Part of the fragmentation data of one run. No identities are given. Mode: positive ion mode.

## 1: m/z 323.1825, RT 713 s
m/z;height
99.069;1000
123.070;687
173.024;568
133.072;522
95.063;430
263.033;384
80.953;366
225.137;322
56.982;304
304.918;289
137.056;288
120.966;275
144.987;267
163.951;249

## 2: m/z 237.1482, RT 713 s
m/z;height
219.127;1000
121.124;967
57.030;925
109.118;861
95.094;829
107.048;810
191.184;788
137.115;780
81.029;718
195.020;666
59.033;659
68.995;638
177.097;632
181.075;611

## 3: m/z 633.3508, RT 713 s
m/z;height
216.045;1000
419.262;778
202.129;346
123.015;258
136.153;172
383.454;167
284.911;147
597.190;141
453.213;128
485.183;127
166.178;112
597.727;107
426.088;97
559.233;94

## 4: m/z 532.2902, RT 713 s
m/z;height
119.087;1000
118.121;496
135.058;90
201.960;58
116.023;54
216.185;45

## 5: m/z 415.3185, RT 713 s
m/z;height
118.908;1000
135.143;490
133.172;319
129.098;44

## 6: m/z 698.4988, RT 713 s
m/z;height
239.075;1000
221.109;689
225.110;603
299.091;602
295.059;593
369.159;324
166.992;287
149.029;246
226.867;176
312.966;125
102.059;71
354.898;66
90.941;55
72.942;53

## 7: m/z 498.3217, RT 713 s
m/z;height
452.223;1000
451.171;232
423.175;168
284.747;75
123.040;53
84.074;45
102.032;43

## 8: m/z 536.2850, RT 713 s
m/z;height
300.028;1000
299.134;681
416.011;420
123.119;345
122.026;331
167.020;163
415.007;162
359.909;148
344.795;130
504.089;128
282.063;125
149.023;123
281.122;114
119.121;92

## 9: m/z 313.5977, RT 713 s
m/z;height
123.140;1000
202.094;808
81.109;709
84.968;479
68.987;401
143.019;394
216.152;383
56.977;304
144.963;288
149.011;287
71.038;276
83.035;275
84.105;225
57.976;216

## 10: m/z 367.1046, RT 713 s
m/z;height
203.009;1000
244.005;534
226.111;357
84.865;214
307.155;200
58.940;183
349.156;179
123.076;104
331.133;80
57.026;76
243.044;70
164.988;70
326.134;65
303.226;62

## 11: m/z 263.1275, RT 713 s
m/z;height
222.018;1000
203.944;589
144.111;569
202.097;513
133.012;440
246.037;394
108.938;359
70.991;352
83.047;339
56.933;318
57.911;313
217.988;307
134.041;299
102.078;296

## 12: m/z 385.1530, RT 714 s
m/z;height
226.975;1000
225.049;756
241.007;510
300.972;406
223.028;358
226.053;314
299.027;298
239.077;293
220.999;214
167.036;212
73.030;205
91.024;186
297.193;144
229.000;133

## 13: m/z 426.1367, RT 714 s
m/z;height
228.947;1000
270.992;495
123.154;474
284.348;319
355.254;292
100.915;273
202.037;248
124.986;238
331.754;205
408.058;203
100.075;184
210.205;180
164.939;175
348.982;162

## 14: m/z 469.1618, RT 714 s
m/z;height
319.065;1000
123.130;770
133.075;508
451.247;384
202.015;374
184.130;212
337.268;187
140.048;172
119.114;159
321.096;151
182.034;150
291.208;140
371.124;136
391.702;131

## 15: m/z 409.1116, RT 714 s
m/z;height
228.970;1000
270.850;704
390.962;203
123.108;193
133.089;180
349.261;163
101.112;146
271.261;143
303.297;132
107.037;119
68.973;112
157.048;106
172.950;92
381.379;91

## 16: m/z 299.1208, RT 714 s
m/z;height
281.076;1000
135.144;395
133.045;352
134.066;210
282.826;189
56.890;175
283.168;147
69.060;141
82.966;127
99.097;124
111.027;109
109.041;105
165.051;103
106.971;102

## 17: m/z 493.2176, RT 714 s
m/z;height
80.028;1000
119.110;719
123.132;188
135.052;146
119.971;110
184.166;91
477.056;91
246.102;79
251.039;75
134.149;74
223.085;67
285.139;66
133.046;63
406.859;59

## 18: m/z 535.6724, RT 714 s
m/z;height
123.027;1000
284.915;986
202.000;545
184.135;527
412.686;368
298.233;294
379.027;290
298.751;288
477.891;265
325.839;260
415.314;225
144.039;212
447.339;197
450.547;197

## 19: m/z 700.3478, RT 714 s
m/z;height
286.194;1000
225.090;523
239.142;492
299.111;443
221.104;433
295.033;286
148.953;281
268.215;272
241.088;259
240.190;258
227.027;254
371.199;228
297.048;210
166.838;185

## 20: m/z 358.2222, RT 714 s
m/z;height
99.056;1000
191.133;235
269.203;146
225.123;49
161.030;46

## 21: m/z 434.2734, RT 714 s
m/z;height
119.052;1000
120.116;906
135.042;316
136.101;284
121.102;274
137.030;159
68.969;62
107.999;55
102.094;44
417.152;43
418.229;42
335.262;41
202.126;40

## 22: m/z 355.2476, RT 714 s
m/z;height
284.980;1000
72.947;613
91.016;518
268.954;161
191.152;81
95.045;49
99.018;40

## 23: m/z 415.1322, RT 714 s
m/z;height
118.950;1000
135.174;384
133.161;255

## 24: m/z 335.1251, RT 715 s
m/z;height
136.043;1000
124.058;331
123.116;229
318.082;189
242.014;170
149.011;158
301.195;129
121.034;116
121.921;109
162.017;85
109.081;84
56.937;81
240.117;74
194.900;70

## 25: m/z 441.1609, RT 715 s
m/z;height
119.057;1000
99.084;177
352.079;54

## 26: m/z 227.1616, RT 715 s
m/z;height
54.941;1000
83.040;506
72.898;192
209.239;94
56.925;57
121.066;55
69.067;54
123.087;50
107.094;49
141.045;46
95.076;45
168.979;42
109.089;41

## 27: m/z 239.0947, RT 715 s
m/z;height
72.927;1000
222.263;986
221.937;967
158.135;826
90.980;729
111.007;715
56.900;522
123.022;503
73.986;400
44.902;389
133.992;380
103.060;377
92.898;333
91.940;322

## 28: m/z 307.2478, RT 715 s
m/z;height
121.048;1000
58.983;847
289.133;368
212.938;355
271.201;271
56.967;198
135.107;190
95.120;164
149.072;157
243.097;149
82.976;139
109.092;123
164.956;121
261.117;116

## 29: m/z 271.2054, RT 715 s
m/z;height
81.023;1000
109.093;909
95.019;791
215.098;708
142.128;695
69.041;586
211.035;578
252.982;525
54.905;510
197.012;467
83.083;462
145.042;400
121.071;388
119.051;377

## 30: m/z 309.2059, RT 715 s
m/z;height
58.945;1000
122.996;306
57.022;252
135.083;176
291.252;137
83.055;100
85.004;98
107.108;97
95.029;92
68.963;81
109.109;78
81.084;73
145.050;73
133.158;72

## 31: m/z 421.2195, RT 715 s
m/z;height
421.215;1000
171.067;135
172.105;123
286.981;89
403.201;58
56.985;53
123.009;44
143.039;35
85.094;32
393.197;29
374.888;28
95.124;28
151.022;26
149.991;26

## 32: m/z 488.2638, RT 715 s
m/z;height
119.052;1000
120.149;383
74.102;359
135.047;204
76.037;158
99.010;90
136.066;80
74.984;77
133.042;66
102.083;62
121.132;56

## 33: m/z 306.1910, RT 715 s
m/z;height
99.106;1000
73.005;156
163.954;124
112.978;123
56.980;100
164.970;100
288.319;97
85.078;92
173.078;76
245.974;74
88.943;73
81.063;71
144.995;69
287.990;58

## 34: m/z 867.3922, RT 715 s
m/z;height
455.168;1000
437.163;726
438.213;674
454.259;447
439.373;326
453.120;315
453.845;112
302.067;70
202.073;64
524.977;64
633.166;64
793.414;64
679.484;63
436.490;62

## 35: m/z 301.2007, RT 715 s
m/z;height
242.004;1000
283.067;578
215.898;308
215.032;295
81.067;258
254.875;250
95.076;241
245.150;231
133.089;230
240.156;226
111.053;222
113.106;212
101.039;203
109.099;201

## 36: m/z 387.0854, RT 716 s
m/z;height
227.037;1000
225.038;489
241.044;357
149.033;306
239.118;289
223.181;272
301.150;248
167.025;228
221.078;221
226.080;198
91.015;189
73.016;187
228.889;161
297.082;123

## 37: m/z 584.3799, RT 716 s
m/z;height
284.124;1000
184.137;710
216.268;531
202.084;519
385.254;489
123.120;489
102.128;482
371.285;427
437.103;424
485.164;332
407.226;322
171.067;286
119.002;277
302.255;199

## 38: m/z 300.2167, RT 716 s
m/z;height
99.004;1000
102.089;646
66.991;320
123.100;302
95.051;258
113.029;239
85.122;188
202.009;180
213.081;169
81.029;141
56.930;133
165.104;120
54.922;114
284.209;109

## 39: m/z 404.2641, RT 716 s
m/z;height
227.045;1000
225.033;664
297.115;647
241.041;443
301.030;360
223.051;353
239.055;312
221.038;257
226.045;245
229.031;167
149.033;163
73.047;148
91.010;143
166.929;139

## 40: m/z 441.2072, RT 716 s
m/z;height
119.072;1000
99.050;113
352.195;48

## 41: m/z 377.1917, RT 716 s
m/z;height
335.087;1000
83.969;620
55.917;427
123.021;418
122.107;296
317.123;286
83.009;281
125.056;267
115.081;197
148.934;190
359.260;190
69.078;172
81.039;155
54.915;152

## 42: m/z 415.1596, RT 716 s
m/z;height
118.985;1000
135.120;484
133.167;316
129.136;44

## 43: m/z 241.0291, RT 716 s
m/z;height
56.894;1000
223.085;938
95.073;843
69.052;778
82.987;616
135.089;560
109.105;553
54.902;512
105.117;500
120.976;488
97.115;467
71.011;437
85.060;303
111.069;291

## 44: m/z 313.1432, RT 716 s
m/z;height
90.951;1000
149.005;946
203.187;810
139.085;788
187.135;670
80.985;632
92.040;511
226.117;498
54.908;496
226.955;494
121.104;479
57.010;433
149.940;363
97.094;352

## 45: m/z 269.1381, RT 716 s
m/z;height
99.055;1000
100.061;734
158.132;421
54.955;382
56.985;337
71.076;227
68.978;218
82.903;176
85.099;162
72.027;128
196.235;127
88.040;127
164.181;121
56.083;108

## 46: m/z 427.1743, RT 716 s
m/z;height
203.135;1000
204.134;612
139.058;326
185.073;256
186.139;197
140.063;194
71.038;161
121.138;149
56.982;133
133.053;112
122.157;53
134.001;51
97.007;48

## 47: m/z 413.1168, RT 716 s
m/z;height
133.009;1000
135.084;177
122.978;145
129.027;134
111.043;130
85.086;88
80.972;81
301.085;71
202.148;65
151.161;64
115.123;61
165.024;59
278.944;55
367.098;52

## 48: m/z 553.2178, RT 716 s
m/z;height
239.119;1000
240.126;915
241.113;872
221.043;750
372.097;744
222.154;625
356.019;537
226.082;507
242.121;476
225.209;447
371.071;430
223.231;399
226.923;390
166.976;386

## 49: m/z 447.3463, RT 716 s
m/z;height
133.070;1000
297.140;408
135.129;134
279.112;132
134.097;117
119.073;106
151.041;59
362.073;47
68.929;46
129.079;46
148.951;41

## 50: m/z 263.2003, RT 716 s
m/z;height
133.063;1000
221.002;756
113.021;681
83.027;596
95.009;566
68.961;561
56.952;438
164.977;422
54.983;416
123.072;399
119.048;393
85.000;379
107.006;367
163.989;358

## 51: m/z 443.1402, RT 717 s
m/z;height
358.988;1000
203.048;237
90.994;230
149.045;226
72.973;206
204.073;175
341.024;175
167.026;168
324.966;92
225.070;84
223.018;70
343.030;63
133.015;61
241.051;47

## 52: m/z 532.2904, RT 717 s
m/z;height
239.074;1000
119.075;972
225.038;683
221.000;573
118.098;401
120.111;400
299.003;385
148.917;355
167.072;264
369.341;170
122.951;162
281.040;139
72.969;111
295.059;105

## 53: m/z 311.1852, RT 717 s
m/z;height
239.015;1000
221.050;853
225.063;387
72.932;207
91.017;160
56.955;89
226.990;60
69.037;57
85.094;48
293.139;43
71.023;42
161.077;41
123.069;40

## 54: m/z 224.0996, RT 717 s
m/z;height
150.009;1000
148.996;697
90.959;213
177.964;148
73.010;139
167.979;135
209.875;127
74.009;124
75.033;119
182.085;114
209.124;113
92.108;108
163.981;103
206.102;79

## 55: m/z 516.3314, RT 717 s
m/z;height
102.092;1000
103.140;280
119.142;265
120.053;91
416.301;48
135.093;45
202.112;42

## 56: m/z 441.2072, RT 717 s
m/z;height
119.106;1000
120.062;592
99.071;153
335.351;98
202.037;77
99.987;67
184.128;64
102.094;61
352.983;55
285.006;54
216.183;52
424.321;49
143.155;40

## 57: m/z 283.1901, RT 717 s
m/z;height
142.037;1000
54.893;115
119.116;45

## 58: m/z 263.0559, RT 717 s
m/z;height
132.997;1000
113.057;669
56.949;647
68.980;570
95.039;528
119.108;492
83.016;488
54.981;470
71.066;456
221.107;394
164.980;341
123.158;308
111.021;308
80.959;304

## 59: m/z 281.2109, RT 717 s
m/z;height
135.062;1000
107.130;616
69.033;383
56.958;202
85.026;162
83.076;153
60.998;149
111.002;109
91.096;105
119.077;86
129.041;77
54.973;64
81.082;57
73.058;46

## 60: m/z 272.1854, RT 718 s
m/z;height
254.213;1000
104.040;738
57.020;507
58.032;457
195.057;447
100.112;338
255.103;188
70.965;171
81.063;155
123.152;124
84.975;123
202.013;120
212.127;107
115.052;106

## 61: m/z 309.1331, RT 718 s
m/z;height
100.889;1000
58.896;875
121.063;847
214.079;544
290.197;511
291.161;407
114.952;392
122.062;346
252.093;330
129.095;279
150.973;275
72.960;272
142.972;256
150.100;253

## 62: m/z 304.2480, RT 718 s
m/z;height
111.086;1000
68.999;404
112.989;234
90.980;152
98.962;142
215.106;124
199.126;122
80.992;78
214.096;70
83.053;67
142.972;67
88.051;63
72.884;61
85.107;61

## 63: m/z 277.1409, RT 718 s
m/z;height
133.040;1000
235.208;879
221.127;702
57.028;556
171.060;422
164.976;330
159.106;268
161.116;246
80.942;235
157.023;213
179.070;211
108.982;203
174.911;171
149.065;167

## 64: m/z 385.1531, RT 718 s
m/z;height
147.015;1000
129.035;589
123.041;478
202.008;441
227.169;424
228.013;379
355.025;253
91.101;248
242.081;231
226.096;205
143.036;199
81.067;198
285.025;180
184.166;165

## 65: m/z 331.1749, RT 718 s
m/z;height
99.021;1000
107.977;392
177.046;101
91.025;82
117.054;72
56.961;72
229.022;72
148.897;67
313.168;66
123.076;59
261.118;58
143.036;57
160.990;57
238.193;55

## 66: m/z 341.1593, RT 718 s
m/z;height
240.232;1000
163.090;897
104.937;724
72.966;685
84.985;553
90.972;508
326.948;311
240.959;302
202.116;282
56.959;232
123.161;222
85.955;217
95.051;202
325.075;193

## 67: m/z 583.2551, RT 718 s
m/z;height
297.032;1000
216.099;821
123.109;719
297.356;625
102.104;551
202.148;529
284.721;513
285.270;414
476.250;360
485.260;334
523.173;323
437.101;322
284.140;318
184.106;301

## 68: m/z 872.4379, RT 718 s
m/z;height
119.084;1000
440.156;436
437.232;322
161.124;181
439.072;168
306.104;164
589.353;158
568.227;152
804.334;151
217.211;110
455.329;108
853.515;105
223.285;105
629.386;99

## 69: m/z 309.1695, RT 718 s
m/z;height
58.936;1000
122.959;375
56.938;225
134.989;158
133.043;126
107.114;106
84.965;104
290.996;104
81.071;100
212.965;91
108.972;82
110.977;81
83.090;78
117.072;68

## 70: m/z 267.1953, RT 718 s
m/z;height
99.094;1000
54.914;391
57.007;218
123.083;179
83.054;154
81.034;139
68.966;130
109.086;125
97.119;124
95.058;105
121.026;88
125.059;85
149.134;82
212.980;81

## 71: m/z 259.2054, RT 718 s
m/z;height
133.087;1000
241.112;938
111.045;814
104.988;688
128.978;655
56.927;587
157.036;504
187.077;445
217.155;426
54.976;421
184.949;415
135.092;392
161.102;390
145.045;376

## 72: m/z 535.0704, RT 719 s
m/z;height
239.017;1000
517.197;804
220.985;674
300.946;616
223.149;605
284.695;533
298.990;491
102.095;433
240.008;426
334.935;406
518.214;387
240.957;372
225.173;371
517.836;370

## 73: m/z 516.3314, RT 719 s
m/z;height
102.128;1000
119.078;479
103.113;375
104.096;319
85.990;141
120.155;116
61.923;115
239.062;82
472.109;82
135.078;74
500.269;70
132.987;61
221.115;58
122.991;58

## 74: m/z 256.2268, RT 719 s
m/z;height
256.228;1000
95.080;176
81.109;168
69.016;163
56.953;141
54.939;117
196.099;113
97.127;111
133.068;98
108.993;94
121.082;71
111.073;56
123.052;55
89.008;53

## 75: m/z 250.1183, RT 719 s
m/z;height
80.968;1000
232.078;752
101.095;514
99.021;453
144.999;423
161.073;383
57.974;360
78.994;344
84.059;321
222.134;310
194.245;293
102.052;287
203.994;270
56.972;262

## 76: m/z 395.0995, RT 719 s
m/z;height
231.000;1000
164.989;368
188.988;105
263.130;77
376.993;68
335.260;67
197.023;62
97.088;61
122.975;56
248.978;49
121.126;48
225.108;44
301.036;43
202.181;42

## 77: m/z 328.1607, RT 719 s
m/z;height
239.056;1000
221.102;918
225.053;370
98.922;210
202.069;101
56.972;96
234.040;91
123.086;90
72.968;89
143.098;83
85.030;80
90.994;79
226.946;76
196.187;68

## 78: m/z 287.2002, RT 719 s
m/z;height
202.082;1000
201.058;437
99.066;185
269.066;122
135.036;118
68.991;114
111.140;91
135.935;89
57.061;82
259.159;64
171.104;63
112.090;57
227.101;57
120.979;55

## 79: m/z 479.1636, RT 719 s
m/z;height
202.130;1000
123.078;483
372.119;466
285.187;449
241.033;402
334.815;393
284.718;344
296.111;326
184.171;319
297.227;316
384.730;297
80.972;296
461.236;279
149.103;277

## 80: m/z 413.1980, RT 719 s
m/z;height
119.080;1000
132.995;874
135.049;102
68.957;82
385.091;73
123.040;66
128.997;64
395.255;63
111.009;62
107.091;61
143.006;57
95.003;54
278.984;51
189.061;50

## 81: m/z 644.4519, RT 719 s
m/z;height
230.207;1000
119.020;154
544.240;80
123.051;78
471.250;74
314.106;52
133.071;41
120.105;41

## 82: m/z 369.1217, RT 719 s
m/z;height
286.025;1000
90.998;735
111.042;688
73.041;678
129.057;670
100.940;459
146.990;327
302.071;310
176.127;303
356.289;292
355.887;264
284.949;257
167.072;252
149.065;225

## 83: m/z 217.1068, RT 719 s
m/z;height
95.063;1000
141.022;305
77.029;183
105.019;150

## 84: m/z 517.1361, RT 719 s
m/z;height
102.134;1000
103.133;297
119.110;295
120.016;137
85.058;92
202.162;67
225.034;66
239.043;60

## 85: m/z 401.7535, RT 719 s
m/z;height
296.127;1000
226.015;872
224.977;733
216.179;727
240.042;715
222.119;668
201.933;661
143.036;617
239.048;544
123.073;533
148.953;431
221.105;428
300.129;424
81.012;398

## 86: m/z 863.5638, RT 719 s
m/z;height
437.171;1000
438.213;439
439.218;304
626.668;96
653.785;92
685.632;83
821.004;75
773.210;74
437.817;72
377.976;70
599.512;69
847.562;64
453.135;62
86.955;62

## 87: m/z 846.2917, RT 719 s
m/z;height
119.094;1000
415.265;340
135.056;245
281.206;93

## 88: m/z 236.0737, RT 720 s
m/z;height
218.958;1000
141.032;653
95.072;566
56.975;359
180.095;281
104.072;118
105.057;106
57.947;103
77.005;103
221.060;93
179.154;87
56.000;44
135.991;42

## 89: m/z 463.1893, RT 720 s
m/z;height
359.873;1000
359.077;385
430.150;321
342.105;166
149.013;153
328.981;151
91.026;138
119.113;102
133.058;99
167.011;97
72.946;92
228.989;61
445.225;52
329.320;49

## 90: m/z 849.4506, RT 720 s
m/z;height
119.032;1000
120.067;442
135.113;395
135.973;133
417.195;114
437.176;111
416.294;109
418.131;101
282.147;99
301.024;90
415.193;85
831.947;62
569.121;61
462.881;59

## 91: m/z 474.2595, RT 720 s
m/z;height
119.018;1000
59.992;723
135.043;207
415.428;70
415.058;68
133.110;66
58.994;44

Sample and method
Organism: Homo sapiens
Instrument: Orbitrap Eclipse
Run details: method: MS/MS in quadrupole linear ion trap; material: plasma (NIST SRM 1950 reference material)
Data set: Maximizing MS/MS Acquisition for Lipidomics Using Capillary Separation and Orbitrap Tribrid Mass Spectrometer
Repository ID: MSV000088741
